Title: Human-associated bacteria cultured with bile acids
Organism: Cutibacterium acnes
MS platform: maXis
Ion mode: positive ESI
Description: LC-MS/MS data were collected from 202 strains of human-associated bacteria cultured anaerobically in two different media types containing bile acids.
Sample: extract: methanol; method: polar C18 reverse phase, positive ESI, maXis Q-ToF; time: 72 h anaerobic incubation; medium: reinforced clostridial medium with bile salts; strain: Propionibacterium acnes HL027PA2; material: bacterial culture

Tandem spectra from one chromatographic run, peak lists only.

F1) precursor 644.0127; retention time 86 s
186.0907 : 109
216.1329 : 115
244.1621 : 155
247.1221 : 117
397.0484 : 149
397.1390 : 189
439.1710 : 161
457.1950 : 109
467.2389 : 120
488.2353 : 182
493.5682 : 113
532.4689 : 126
622.0415 : 120
644.0096 : 1000

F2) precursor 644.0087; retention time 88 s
111.0418 : 119
244.1320 : 130
244.1644 : 126
284.1473 : 119
300.1181 : 146
357.1758 : 185
392.1435 : 130
414.2025 : 121
457.2004 : 169
481.7771 : 130
483.5518 : 149
580.3113 : 259
602.0093 : 158
644.0111 : 1000

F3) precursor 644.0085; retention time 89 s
80.0494 : 401
158.1363 : 383
175.1208 : 636
187.1084 : 371
244.1652 : 939
268.1192 : 408
282.1165 : 364
326.1331 : 377
342.1250 : 358
425.1554 : 383
457.2044 : 1000
462.2260 : 346
545.6481 : 346
644.0173 : 642

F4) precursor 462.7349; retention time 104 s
107.0482 : 190
129.1005 : 256
136.0749 : 1000
147.0441 : 173
178.0902 : 177
181.0997 : 241
201.1263 : 156
215.1402 : 521
216.1417 : 237
237.1271 : 179
244.0932 : 141
348.1610 : 188
421.2118 : 169
436.7270 : 141

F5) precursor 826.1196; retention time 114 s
146.0626 : 49
188.0704 : 332
189.0744 : 48
205.0974 : 121
206.1018 : 30
622.0296 : 1000
623.0334 : 116

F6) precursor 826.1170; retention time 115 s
146.0602 : 31
188.0710 : 319
189.0744 : 32
205.0977 : 120
622.0281 : 1000
623.0291 : 126

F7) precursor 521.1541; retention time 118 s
146.0270 : 1000
164.1075 : 223
188.0706 : 218
189.0707 : 171
194.1170 : 229
212.1335 : 172
217.0654 : 423
244.1289 : 191
245.0565 : 235
248.1490 : 186
259.0865 : 294
261.1600 : 156
263.1765 : 379
467.2619 : 160

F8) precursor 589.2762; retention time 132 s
185.0561 : 82
187.1078 : 986
202.0823 : 487
257.1265 : 65
258.1074 : 69
259.1030 : 112
268.0937 : 231
285.1192 : 1000
286.1136 : 211
303.1288 : 416
304.1198 : 118
384.1863 : 172
385.1765 : 160
430.2321 : 76

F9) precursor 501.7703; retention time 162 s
86.0960 : 93
136.0755 : 249
155.0819 : 54
169.1346 : 72
181.0976 : 58
197.1291 : 50
215.1392 : 189
229.1550 : 1000
230.1153 : 44
230.1595 : 50
249.1607 : 124
272.1598 : 54
292.1298 : 58
421.1743 : 46

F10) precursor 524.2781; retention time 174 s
126.0552 : 46
171.1486 : 396
172.1519 : 88
199.1443 : 172
217.1338 : 87
245.1145 : 65
376.6836 : 341
377.1826 : 145
377.6907 : 53
425.2083 : 1000
425.7115 : 517
426.2106 : 143
426.7164 : 67
508.2419 : 90

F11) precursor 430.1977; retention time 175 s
86.0947 : 73
241.0839 : 75
261.1280 : 69
287.1601 : 137
310.1615 : 481
310.6633 : 98
316.1413 : 173
365.6817 : 75
380.6639 : 1000
381.1636 : 362
381.6651 : 87
407.1960 : 113
423.1934 : 117
430.1976 : 493

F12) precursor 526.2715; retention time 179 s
136.0754 : 95
155.0793 : 135
197.1283 : 102
216.1225 : 151
217.1351 : 88
229.1558 : 1000
230.1598 : 97
245.1308 : 171
343.1632 : 142
361.1801 : 200
371.1598 : 184
383.2308 : 110
389.1733 : 258
399.2033 : 286

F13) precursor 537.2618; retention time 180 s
86.0940 : 345
136.0779 : 384
198.1147 : 740
216.1221 : 504
234.1383 : 327
280.1184 : 303
313.1574 : 858
343.1644 : 492
361.1806 : 882
438.6960 : 295
495.2403 : 1000
495.7406 : 500
496.2459 : 344
519.7548 : 319

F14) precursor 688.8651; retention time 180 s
86.0965 : 90
120.0779 : 73
183.1462 : 83
229.1543 : 155
230.1137 : 1000
231.1155 : 131
245.1251 : 62
263.1844 : 66
311.1978 : 80
321.1797 : 66
337.2192 : 86
365.2184 : 109
484.2461 : 139
609.3388 : 112

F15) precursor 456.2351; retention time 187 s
118.0837 : 48
120.0799 : 92
136.0750 : 1000
137.0776 : 221
217.1365 : 127
229.1545 : 46
235.1445 : 482
245.1229 : 76
263.1364 : 44
325.1718 : 85
325.6739 : 66
383.2334 : 124
384.2238 : 48
439.1941 : 216

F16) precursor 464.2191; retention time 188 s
86.0939 : 48
120.0812 : 48
136.0752 : 122
350.1394 : 43
358.1440 : 124
359.6531 : 53
399.6762 : 40
407.6766 : 1000
408.1761 : 559
408.6809 : 217
409.1764 : 49
411.6732 : 47
421.1761 : 41
464.2159 : 401

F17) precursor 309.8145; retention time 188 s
86.0946 : 506
118.0836 : 133
119.0517 : 105
136.0764 : 1000
154.0524 : 121
205.0977 : 119
223.1662 : 114
255.9530 : 114
262.0758 : 121
264.0941 : 238
271.1056 : 121
281.1034 : 119
282.1033 : 124
308.0988 : 142

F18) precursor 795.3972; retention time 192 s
215.1410 : 211
229.1530 : 305
230.1191 : 222
484.7501 : 184
659.3423 : 208
693.3856 : 246
702.0422 : 182
710.6106 : 195
723.4227 : 206
729.9419 : 211
740.3896 : 182
757.8878 : 219
791.3788 : 289
795.3947 : 1000

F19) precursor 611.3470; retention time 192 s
86.0957 : 168
120.0796 : 62
159.0919 : 48
197.1281 : 229
227.1026 : 49
245.1133 : 1000
246.1177 : 126
296.1947 : 133
393.2523 : 66
395.2688 : 177
455.2725 : 72
472.2805 : 57
583.3260 : 161
584.3237 : 157

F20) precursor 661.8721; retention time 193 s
148.0600 : 114
229.1555 : 90
245.1131 : 1000
246.1169 : 91
247.1174 : 115
298.1758 : 136
355.1574 : 87
397.2434 : 226
398.2484 : 86
455.2676 : 128
496.3086 : 226
555.3300 : 109
583.3248 : 352
584.3225 : 112

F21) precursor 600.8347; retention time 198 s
86.0630 : 249
86.0969 : 421
189.0854 : 1000
214.1593 : 111
217.1334 : 154
245.1251 : 164
290.1522 : 121
339.1022 : 121
397.2274 : 136
409.2869 : 128
412.4447 : 113
441.7996 : 111
488.2539 : 263
517.8033 : 117

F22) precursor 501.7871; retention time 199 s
86.0971 : 321
136.0741 : 306
155.0807 : 365
185.1648 : 722
213.1588 : 338
217.1347 : 272
229.1553 : 1000
230.1568 : 252
233.1304 : 221
245.1304 : 342
286.1764 : 292
383.2278 : 292
399.2029 : 231
400.2103 : 213

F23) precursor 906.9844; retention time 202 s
129.1016 : 140
344.1855 : 1000
345.1891 : 286
395.2667 : 140
455.2626 : 91
583.3267 : 267
584.3270 : 327
585.3286 : 104
624.9442 : 99
682.3949 : 98
804.4339 : 125
833.4385 : 143
834.4371 : 184
869.4786 : 96

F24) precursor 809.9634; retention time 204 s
200.1402 : 74
263.1379 : 231
264.1372 : 35
360.1921 : 1000
361.1958 : 326
362.1960 : 52
537.3058 : 36
638.3516 : 55
764.4188 : 35

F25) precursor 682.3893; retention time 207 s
86.0969 : 342
197.1296 : 196
230.1145 : 342
263.1415 : 250
294.1863 : 212
340.1620 : 380
360.1926 : 1000
397.2496 : 245
453.2511 : 490
519.2571 : 202
537.3278 : 212
540.2766 : 240
638.3541 : 255
653.3773 : 332

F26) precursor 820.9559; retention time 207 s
200.1404 : 421
228.1295 : 173
229.1555 : 151
245.1128 : 182
263.1407 : 319
345.1858 : 161
360.1938 : 1000
361.1964 : 229
425.2581 : 156
428.2390 : 161
622.0245 : 180
707.3909 : 594
707.8860 : 621
708.3947 : 367

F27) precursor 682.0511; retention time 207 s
86.0975 : 178
169.1307 : 108
197.1342 : 111
226.1233 : 235
263.1380 : 249
296.1990 : 352
340.1656 : 238
360.1920 : 1000
361.1947 : 411
453.2454 : 237
550.3060 : 114
653.3621 : 115
679.8542 : 137
680.3629 : 106

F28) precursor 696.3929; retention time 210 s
86.0960 : 93
120.0823 : 97
148.0599 : 105
173.1300 : 93
200.1400 : 507
228.1342 : 91
245.1135 : 1000
246.1179 : 212
342.1798 : 164
360.1952 : 128
455.2675 : 268
555.3403 : 91
583.3214 : 552
628.3348 : 151

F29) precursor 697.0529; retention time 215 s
86.0941 : 171
200.1397 : 456
228.1317 : 144
245.1124 : 1000
246.1223 : 134
342.1832 : 217
356.1548 : 126
427.2733 : 149
428.2762 : 120
467.2741 : 115
486.2759 : 169
583.3233 : 231
584.3318 : 117
638.3472 : 190

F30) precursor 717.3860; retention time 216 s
169.1315 : 276
215.1386 : 236
228.1314 : 202
229.1542 : 183
245.1125 : 1000
263.1362 : 316
342.1806 : 255
409.2103 : 530
480.2790 : 170
508.2777 : 541
528.7095 : 215
584.3259 : 247
608.3461 : 170
682.4001 : 178
